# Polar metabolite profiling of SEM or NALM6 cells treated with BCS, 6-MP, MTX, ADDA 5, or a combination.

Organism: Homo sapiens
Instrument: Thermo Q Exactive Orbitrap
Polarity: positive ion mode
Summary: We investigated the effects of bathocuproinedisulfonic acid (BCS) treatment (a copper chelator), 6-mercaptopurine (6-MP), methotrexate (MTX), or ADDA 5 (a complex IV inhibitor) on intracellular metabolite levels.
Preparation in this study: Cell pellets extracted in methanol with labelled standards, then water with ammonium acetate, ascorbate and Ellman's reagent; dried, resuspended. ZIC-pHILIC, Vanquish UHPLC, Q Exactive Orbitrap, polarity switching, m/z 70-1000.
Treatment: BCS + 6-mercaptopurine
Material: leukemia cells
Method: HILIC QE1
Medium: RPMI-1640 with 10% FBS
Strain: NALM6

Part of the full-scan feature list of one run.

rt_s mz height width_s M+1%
566 244.045 3.0e5 16 -
566 368.082 2.9e5 36 -
566 345.056 2.2e5 44 -
566 245.113 1.4e5 13 -
566 387.064 1.2e5 20 -
566 367.038 9.6e4 10 -
566 335.097 9.5e4 10 -
566 344.059 9.2e4 26 -
566 211.118 8.7e4 15 -
566 481.129 8.3e4 47 -
566 388.086 7.0e4 23 -
566 192.076 5.9e4 16 -
568 218.077 2.3e5 18 -
568 338.090 1.0e5 29 -
568 325.064 9.1e4 37 -
568 314.050 7.1e4 13 -
569 371.129 3.7e5 37 -
569 209.003 2.3e5 23 -
569 332.108 1.8e5 23 -
569 201.050 1.2e5 36 -
569 283.018 9.7e4 13 -
569 186.062 9.5e4 13 -
569 243.026 9.3e4 11 -
569 138.091 8.4e4 132 -
569 200.066 8.2e4 11 -
569 360.092 7.5e4 18 -
569 412.389 7.5e4 33 -
569 182.092 7.5e4 39 -
569 454.118 7.3e4 29 -
569 252.992 7.3e4 15 -
569 531.156 7.0e4 26 -
569 172.133 6.7e4 124 -
569 237.196 6.7e4 18 -
569 348.091 6.2e4 6 -
571 357.055 1.5e5 11 -
571 203.062 9.4e4 112 -
571 113.034 7.4e4 18 -
573 172.024 4.4e5 20 -
573 159.149 5.1e4 10 -
577 319.076 5.0e5 29 12
577 518.256 3.5e5 39 -
577 438.220 2.1e5 39 -
577 280.066 1.8e5 20 -
577 404.130 1.0e5 33 -
577 530.125 9.5e4 10 -
577 282.132 8.9e4 65 -
577 198.039 8.4e4 15 -
577 262.056 8.2e4 21 -
577 394.097 8.0e4 34 -
577 268.129 7.7e4 57 -
577 139.018 7.6e4 20 -
577 141.138 7.5e4 16 -
577 161.071 7.4e4 111 -
577 548.228 7.2e4 41 -
577 189.196 5.7e4 20 -
579 364.098 8.4e5 23 12
579 295.077 2.1e5 16 -
579 386.080 1.4e5 21 -
579 220.092 1.3e5 21 -
579 247.087 1.1e5 148 -
579 198.095 9.8e4 50 -
579 352.320 7.5e4 109 -
579 436.222 7.0e4 26 -
579 290.268 6.4e4 8 -
579 495.108 6.0e4 11 -
579 262.092 5.9e4 11 -
579 452.103 5.8e4 16 -
579 123.040 5.7e4 16 -
579 254.120 5.3e4 11 -
581 115.123 8.2e4 37 -
581 176.139 7.8e4 20 -
581 595.202 7.0e4 8 -
581 150.026 6.0e4 18 -
582 447.067 3.8e5 11 -
582 430.109 3.7e5 18 -
582 448.120 2.8e5 62 -
582 324.058 2.5e5 13 -
582 306.082 2.0e5 36 -
582 444.379 1.9e5 39 -
582 461.358 1.7e5 42 -
582 370.167 1.4e5 41 -
582 519.260 1.3e5 34 -
582 447.136 1.0e5 33 -
582 390.102 9.8e4 33 -
582 251.185 8.8e4 155 -
582 449.090 8.6e4 16 -
582 315.081 8.3e4 72 -
582 503.230 7.7e4 21 -
582 392.129 7.5e4 46 -
582 342.043 6.7e4 39 -
582 537.190 6.2e4 23 -
582 525.280 6.1e4 11 -
582 210.039 6.0e4 20 -
584 367.098 6.0e5 70 -
584 329.061 5.2e5 18 -
584 385.027 3.3e5 10 -
584 206.113 3.3e5 21 -
584 214.118 2.7e5 75 -
584 289.066 1.5e5 23 -
584 412.098 1.4e5 15 -
584 449.104 1.2e5 68 -
584 391.036 1.2e5 15 -
584 279.082 9.3e4 29 -
584 250.055 9.2e4 10 -
584 410.373 9.1e4 28 -
584 223.092 8.7e4 21 -
584 147.091 7.5e4 104 -
584 176.082 6.9e4 95 -
584 180.044 6.8e4 15 -
584 158.165 6.7e4 21 -
584 270.148 6.5e4 20 -
584 157.080 5.4e4 7 -
584 227.102 5.2e4 10 -
586 489.084 5.8e5 18 19
586 484.129 3.1e5 21 -
586 360.054 8.2e4 52 -
586 478.062 7.6e4 8 -
589 228.050 2.3e5 21 -
590 323.080 9.3e4 24 -
590 428.384 7.8e4 29 -
592 362.069 3.6e5 16 -
592 467.101 1.0e5 15 -
594 178.122 1.7e5 134 -
594 273.037 1.3e5 21 -
594 491.089 7.5e4 13 -
595 230.113 9.6e5 29 11
595 349.087 8.7e5 16 11
595 346.124 7.7e5 13 11
595 322.076 7.3e5 29 -
595 261.071 6.9e5 16 -
595 139.123 6.5e5 212 -
595 391.097 6.5e5 15 17
595 598.000 5.9e5 21 21
595 346.087 3.7e5 44 -
595 318.093 3.4e5 31 -
595 236.076 2.7e5 29 -
595 437.091 1.8e5 41 -
595 288.082 1.3e5 18 -
595 139.086 1.2e5 88 -
595 421.108 1.2e5 41 -
595 190.118 1.2e5 24 -
595 358.097 1.1e5 28 -
595 406.097 9.9e4 39 -
595 237.163 9.0e4 101 -
595 253.045 8.4e4 10 -
595 229.199 8.3e4 24 -
595 474.082 8.3e4 16 -
595 198.148 8.2e4 81 -
595 186.039 8.2e4 49 -
595 366.114 8.2e4 15 -
595 160.108 7.6e4 29 -
595 402.114 7.6e4 26 -
595 222.060 7.6e4 39 -
595 243.061 7.5e4 23 -
595 199.144 7.4e4 111 -
595 295.056 6.9e4 8 -
595 381.171 6.2e4 21 -
597 389.080 9.3e5 13 14
597 337.087 8.5e5 24 -
597 331.076 6.8e5 16 15
597 308.097 3.8e5 23 -
597 351.103 1.7e5 21 -
597 366.103 1.6e5 21 -
597 363.055 1.6e5 18 -
597 376.098 1.3e5 18 -
597 169.097 8.4e4 116 -
597 410.121 8.3e4 18 -
597 238.082 6.9e4 72 -
597 72.081 6.4e4 139 -
597 363.103 6.3e4 19 -
599 229.045 2.5e5 13 -
599 282.081 2.0e5 15 -
599 310.076 1.5e5 63 -
599 152.016 1.0e5 142 -
599 221.055 8.0e4 98 -
599 469.000 7.6e4 11 -
599 268.967 6.9e4 42 -
599 305.061 6.3e4 6 -
599 133.060 5.9e4 15 -
600 304.066 9.4e5 15 10
600 336.103 5.8e5 23 -
600 442.063 4.8e5 19 -
600 252.992 3.7e5 47 -
600 330.045 2.7e5 16 -
600 159.157 1.6e5 129 -
600 447.018 1.4e5 21 -
600 441.066 1.3e5 16 -
600 589.043 1.2e5 18 -
600 292.066 1.1e5 73 -
600 200.183 1.0e5 146 -
600 290.240 9.6e4 134 -
600 252.071 9.0e4 24 -
600 419.081 8.7e4 72 -
600 90.091 7.5e4 101 -
600 335.059 7.2e4 8 -
600 411.124 6.6e4 15 -
600 181.990 6.4e4 52 -
600 454.997 5.7e4 21 -
602 231.011 4.4e5 18 -
602 277.066 3.1e5 21 -
